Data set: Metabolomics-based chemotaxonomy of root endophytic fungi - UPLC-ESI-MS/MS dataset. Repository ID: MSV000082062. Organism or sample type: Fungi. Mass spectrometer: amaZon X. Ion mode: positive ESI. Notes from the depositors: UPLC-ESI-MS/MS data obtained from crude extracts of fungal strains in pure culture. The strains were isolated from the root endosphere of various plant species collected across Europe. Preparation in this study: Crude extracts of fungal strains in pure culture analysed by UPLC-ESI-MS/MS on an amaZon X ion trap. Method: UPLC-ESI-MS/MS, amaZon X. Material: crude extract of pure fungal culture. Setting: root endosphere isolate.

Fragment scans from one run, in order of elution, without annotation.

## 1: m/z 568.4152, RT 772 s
| M/Z | int |
| ----- | ----- |
| 552.3580 | 83 |
| 551.3168 | 44 |
| 550.3146 | 100 |
| 549.2416 | 54 |
| 548.4990 | 27 |
| 538.1996 | 14 |
| 531.1694 | 14 |
| 524.2740 | 28 |
| 523.3350 | 15 |
| 522.2368 | 20 |
| 510.4067 | 19 |
| 507.3187 | 13 |
| 491.1890 | 15 |
| 461.3487 | 15 |
| 459.2436 | 16 |
| 453.2824 | 20 |
| 449.4579 | 13 |
| 433.1504 | 14 |
| 419.1883 | 14 |
| 405.2095 | 15 |
| 385.2724 | 13 |
| 371.1971 | 18 |
| 365.2320 | 13 |
| 337.2173 | 19 |
| 321.3116 | 14 |
| 311.1125 | 13 |
| 310.2627 | 16 |
| 296.2482 | 21 |

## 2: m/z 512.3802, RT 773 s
| M/Z | int |
| ----- | ----- |
| 496.2428 | 25 |
| 495.2486 | 100 |
| 494.2726 | 80 |
| 493.3934 | 17 |
| 493.2169 | 30 |
| 484.2727 | 18 |
| 478.3580 | 12 |
| 477.2811 | 14 |
| 468.1826 | 28 |
| 467.2443 | 61 |
| 449.1962 | 12 |
| 397.2275 | 12 |
| 392.1785 | 24 |
| 386.1909 | 12 |
| 364.0927 | 20 |
| 331.2053 | 12 |
| 328.1223 | 12 |
| 327.1815 | 13 |
| 323.2343 | 14 |
| 319.0603 | 30 |
| 317.2971 | 14 |
| 306.1415 | 24 |
| 305.1700 | 42 |
| 299.1968 | 12 |
| 295.1904 | 16 |
| 251.1042 | 16 |
| 235.0334 | 12 |
| 194.0601 | 13 |

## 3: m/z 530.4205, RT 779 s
| M/Z | int |
| ----- | ----- |
| 513.2483 | 51 |
| 512.3096 | 100 |
| 511.2733 | 34 |
| 483.3304 | 9 |
| 469.3652 | 9 |
| 458.1605 | 8 |
| 423.2054 | 27 |
| 422.2544 | 47 |
| 421.2264 | 30 |
| 420.2162 | 35 |
| 411.1668 | 12 |
| 406.1032 | 13 |
| 404.1946 | 11 |
| 397.1414 | 8 |
| 395.1809 | 10 |
| 394.0856 | 10 |
| 390.1197 | 9 |
| 347.1664 | 10 |
| 323.2003 | 48 |
| 298.1369 | 15 |
| 296.2985 | 10 |
| 292.1497 | 8 |
| 284.1709 | 8 |
| 282.2994 | 14 |
| 281.2402 | 32 |
| 243.0724 | 12 |
| 239.1465 | 9 |
| 235.1104 | 19 |

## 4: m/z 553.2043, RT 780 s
| M/Z | int |
| ----- | ----- |
| 543.2192 | 13 |
| 537.2891 | 22 |
| 536.3430 | 51 |
| 535.3546 | 30 |
| 534.4290 | 67 |
| 533.4734 | 29 |
| 533.2092 | 28 |
| 525.3337 | 13 |
| 523.3982 | 20 |
| 522.3872 | 13 |
| 517.3544 | 19 |
| 515.2943 | 21 |
| 509.2616 | 14 |
| 506.9835 | 17 |
| 493.2764 | 15 |
| 490.2778 | 14 |
| 479.2463 | 23 |
| 456.1573 | 14 |
| 451.7105 | 14 |
| 445.2132 | 13 |
| 437.3558 | 13 |
| 431.2103 | 12 |
| 420.1336 | 31 |
| 419.1043 | 100 |
| 402.2544 | 17 |
| 298.2778 | 27 |
| 285.0944 | 12 |
| 170.1307 | 16 |

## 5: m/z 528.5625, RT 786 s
| M/Z | int |
| ----- | ----- |
| 512.1826 | 19 |
| 511.2190 | 56 |
| 510.2358 | 40 |
| 495.2863 | 5 |
| 423.2059 | 29 |
| 422.2565 | 100 |
| 421.2827 | 18 |
| 420.2326 | 58 |
| 405.2104 | 7 |
| 404.2288 | 8 |
| 403.2358 | 5 |
| 402.2386 | 8 |
| 366.2491 | 4 |
| 323.1905 | 7 |
| 310.1302 | 5 |
| 300.1194 | 6 |
| 297.2232 | 5 |
| 295.2856 | 6 |
| 288.0837 | 5 |
| 281.2584 | 7 |

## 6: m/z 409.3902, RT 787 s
| M/Z | int |
| ----- | ----- |
| 392.2604 | 38 |
| 391.2615 | 100 |
| 373.3118 | 15 |
| 366.2438 | 12 |
| 365.2302 | 40 |
| 337.1162 | 8 |
| 321.1287 | 18 |
| 308.2228 | 9 |
| 307.1494 | 19 |
| 295.2420 | 10 |
| 285.1171 | 28 |
| 284.1107 | 40 |
| 283.1631 | 23 |
| 281.2302 | 10 |
| 268.0901 | 11 |
| 267.1245 | 42 |
| 265.1039 | 23 |
| 255.1936 | 8 |
| 251.1090 | 12 |
| 250.1065 | 10 |
| 249.1190 | 13 |
| 247.1720 | 10 |
| 239.0279 | 8 |
| 227.1545 | 12 |
| 223.1241 | 17 |
| 213.1264 | 10 |
| 209.0923 | 10 |
| 207.1941 | 8 |

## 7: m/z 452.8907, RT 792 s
| M/Z | int |
| ----- | ----- |
| 313.3871 | 22 |
| 312.3712 | 100 |
| 310.3256 | 12 |

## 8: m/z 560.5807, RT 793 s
| M/Z | int |
| ----- | ----- |
| 543.2709 | 11 |
| 542.2692 | 53 |
| 530.1733 | 10 |
| 529.2273 | 23 |
| 528.2482 | 95 |
| 524.2617 | 8 |
| 512.2834 | 14 |
| 511.2141 | 38 |
| 510.2183 | 63 |
| 453.1257 | 8 |
| 452.1930 | 41 |
| 450.1350 | 15 |
| 426.1303 | 30 |
| 424.1525 | 14 |
| 423.2260 | 8 |
| 422.1874 | 26 |
| 421.2229 | 11 |
| 420.2513 | 44 |
| 409.0908 | 8 |
| 377.1364 | 7 |
| 324.2134 | 27 |
| 323.1999 | 100 |
| 295.1375 | 10 |
| 282.2131 | 8 |
| 281.1601 | 33 |
| 189.0902 | 10 |
| 187.1083 | 11 |
| 178.9508 | 8 |

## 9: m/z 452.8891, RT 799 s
| M/Z | int |
| ----- | ----- |
| 313.3659 | 18 |
| 312.3737 | 100 |
| 184.2290 | 7 |

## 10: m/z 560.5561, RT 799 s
| M/Z | int |
| ----- | ----- |
| 543.2419 | 31 |
| 542.2703 | 81 |
| 541.2887 | 5 |
| 533.4187 | 6 |
| 529.3453 | 6 |
| 528.2161 | 53 |
| 524.2509 | 8 |
| 513.2331 | 5 |
| 512.3082 | 7 |
| 511.2441 | 28 |
| 510.2108 | 51 |
| 479.3574 | 7 |
| 467.3275 | 6 |
| 453.2095 | 9 |
| 452.2005 | 24 |
| 439.3688 | 7 |
| 427.2669 | 5 |
| 426.1768 | 9 |
| 423.2882 | 6 |
| 422.1685 | 10 |
| 420.2072 | 29 |
| 324.2002 | 24 |
| 323.2348 | 100 |
| 305.1528 | 6 |
| 296.1501 | 8 |
| 295.1436 | 13 |
| 282.2306 | 8 |
| 281.2025 | 27 |

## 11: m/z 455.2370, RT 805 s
| M/Z | int |
| ----- | ----- |
| 453.5472 | 4 |
| 438.2598 | 15 |
| 437.3018 | 26 |
| 436.3403 | 6 |
| 435.3813 | 6 |
| 423.2448 | 6 |
| 421.3246 | 4 |
| 420.2599 | 6 |
| 419.3348 | 8 |
| 413.2262 | 6 |
| 411.0816 | 6 |
| 410.1899 | 5 |
| 409.2876 | 7 |
| 393.4059 | 6 |
| 327.2220 | 8 |
| 324.2398 | 8 |
| 315.2327 | 6 |
| 314.3428 | 7 |
| 313.3766 | 100 |
| 312.3549 | 40 |
| 311.2063 | 5 |
| 310.3361 | 5 |
| 295.1590 | 5 |
| 285.1764 | 4 |
| 172.2042 | 7 |

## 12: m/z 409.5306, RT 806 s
| M/Z | int |
| ----- | ----- |
| 392.3528 | 28 |
| 391.2767 | 100 |
| 381.1598 | 15 |
| 366.2294 | 36 |
| 363.1323 | 23 |
| 353.0533 | 15 |
| 338.1585 | 18 |
| 321.1857 | 21 |
| 307.1470 | 17 |
| 303.1585 | 16 |
| 285.1576 | 13 |
| 284.1198 | 46 |
| 283.1547 | 57 |
| 269.1567 | 23 |
| 268.1036 | 20 |
| 267.1224 | 75 |
| 266.0586 | 17 |
| 265.1244 | 61 |
| 256.0696 | 26 |
| 255.0926 | 14 |
| 249.1505 | 24 |
| 239.1790 | 16 |
| 237.0753 | 20 |
| 228.1554 | 13 |
| 215.1359 | 18 |
| 201.1685 | 16 |
| 171.0665 | 17 |
| 125.1441 | 41 |
